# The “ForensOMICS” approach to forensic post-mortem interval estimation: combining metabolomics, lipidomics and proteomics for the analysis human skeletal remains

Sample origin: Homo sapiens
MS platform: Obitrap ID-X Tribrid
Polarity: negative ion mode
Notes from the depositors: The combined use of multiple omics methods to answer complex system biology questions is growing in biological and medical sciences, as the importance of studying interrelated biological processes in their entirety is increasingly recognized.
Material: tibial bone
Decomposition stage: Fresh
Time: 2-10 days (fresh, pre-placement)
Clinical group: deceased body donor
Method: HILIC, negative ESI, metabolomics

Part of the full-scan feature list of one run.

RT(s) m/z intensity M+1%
350 556.878 3.3e4 -
351 765.574 7.6e4 49
352 703.512 3.6e4 -
352 869.521 1.1e5 50
352 937.508 6.3e4 51
352 673.522 4.4e4 39
352 791.590 3.4e4 47
352 803.540 3.3e4 -
353 1005.495 4.9e4 49
353 723.518 3.4e4 52
353 785.511 3.2e4 -
355 633.411 4.5e4 40
355 456.250 3.1e4 -
355 745.547 1.2e5 46
355 660.430 8.0e4 38
355 757.417 7.6e4 67
355 763.571 5.9e4 -
355 711.426 4.1e4 -
358 694.487 2.8e4 -
359 370.242 3.3e4 -
359 516.836 3.2e4 -
360 445.258 1.1e5 -
360 747.562 7.3e4 45
361 772.374 1.1e5 -
361 605.334 5.8e4 35
361 561.301 3.1e4 59
362 510.879 6.6e4 -
362 718.536 3.4e4 53
362 759.563 8.5e4 49
363 611.465 3.7e4 -
363 967.518 3.9e4 -
364 831.545 1.3e5 41
364 899.531 5.9e4 47
365 730.327 6.9e4 -
365 685.339 3.4e4 -
365 747.515 2.9e4 -
366 588.474 9.8e4 45
366 615.493 9.0e4 50
366 712.479 6.7e4 57
366 1136.650 5.7e4 62
